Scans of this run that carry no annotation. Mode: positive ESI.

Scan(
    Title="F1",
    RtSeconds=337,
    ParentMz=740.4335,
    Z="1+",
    mz_values=[496.322, 337.230, 183.152, 155.084, 365.225, 217.138, 342.246, 86.098, 360.198, 245.133],
    intensity_values=[1000, 396, 318, 297, 281, 182, 171, 170, 157, 143]
)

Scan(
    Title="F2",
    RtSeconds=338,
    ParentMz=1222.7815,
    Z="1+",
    mz_values=[552.377, 229.155, 183.149, 473.276, 211.144, 342.240, 324.230, 376.223, 133.918, 129.035],
    intensity_values=[1000, 762, 311, 292, 231, 189, 150, 100, 48, 45]
)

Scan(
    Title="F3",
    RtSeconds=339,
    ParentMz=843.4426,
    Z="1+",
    mz_values=[843.436, 226.156, 357.251, 129.102, 217.135, 260.198, 340.134, 244.166, 601.376, 183.149],
    intensity_values=[1000, 875, 680, 543, 252, 212, 165, 103, 77, 62]
)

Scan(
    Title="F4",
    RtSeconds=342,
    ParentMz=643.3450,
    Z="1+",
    mz_values=[351.204, 229.156, 379.200, 183.150, 217.135, 266.115, 478.267, 450.274, 387.243, 351.248],
    intensity_values=[1000, 775, 345, 327, 207, 207, 134, 113, 107, 68]
)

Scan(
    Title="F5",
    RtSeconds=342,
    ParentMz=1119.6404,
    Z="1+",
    mz_values=[1119.634, 226.119, 468.248, 581.332, 680.400, 339.202, 440.256, 383.234, 1020.564, 834.501],
    intensity_values=[1000, 236, 183, 142, 135, 105, 81, 79, 77, 59]
)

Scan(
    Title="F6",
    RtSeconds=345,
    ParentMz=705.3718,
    mz_values=[266.155, 212.086, 360.199, 379.242, 564.519, 263.144, 183.153, 326.214, 211.148, 380.180],
    intensity_values=[1000, 794, 765, 542, 407, 368, 319, 292, 247, 242]
)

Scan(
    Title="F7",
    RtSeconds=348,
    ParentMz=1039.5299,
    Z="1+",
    mz_values=[284.125, 843.448, 397.210, 625.320, 496.277, 369.214, 155.081, 256.130, 468.283, 593.293],
    intensity_values=[1000, 628, 618, 335, 288, 266, 175, 115, 104, 99]
)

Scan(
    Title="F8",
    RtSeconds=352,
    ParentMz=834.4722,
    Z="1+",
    mz_values=[326.209, 229.155, 509.273, 396.190, 326.252, 796.995, 464.257, 337.219, 356.699, 785.490],
    intensity_values=[1000, 347, 134, 62, 55, 49, 46, 42, 39, 38]
)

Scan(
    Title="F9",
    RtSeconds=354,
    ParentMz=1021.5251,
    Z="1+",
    mz_values=[383.229, 229.154, 627.349, 286.176, 217.133, 331.164, 155.081, 277.155, 341.149, 889.479],
    intensity_values=[1000, 512, 371, 189, 140, 102, 91, 88, 86, 86]
)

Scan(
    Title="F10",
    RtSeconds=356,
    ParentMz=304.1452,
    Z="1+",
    mz_values=[304.148, 208.885, 276.116, 130.066, 157.077, 275.108, 180.889, 226.895, 190.873, 85.034],
    intensity_values=[1000, 395, 343, 243, 128, 110, 105, 92, 81, 43]
)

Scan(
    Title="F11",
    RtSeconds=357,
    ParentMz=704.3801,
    mz_values=[563.515, 344.188, 212.107, 227.107, 199.111, 95.087, 81.070, 422.250, 521.315, 183.151],
    intensity_values=[1000, 334, 294, 225, 152, 119, 80, 71, 70, 69]
)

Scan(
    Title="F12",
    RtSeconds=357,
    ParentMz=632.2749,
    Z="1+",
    mz_values=[229.157, 255.116, 229.066, 257.061, 213.071, 283.110, 429.108, 86.097, 84.117],
    intensity_values=[1000, 183, 157, 87, 83, 64, 52, 51, 40]
)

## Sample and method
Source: Escherichia coli
Mass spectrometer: Orbitrap ID-X
Medium: LB
Method: Orbitrap ID-X LC-MS/MS
Extract: methanol pellet extraction
Title: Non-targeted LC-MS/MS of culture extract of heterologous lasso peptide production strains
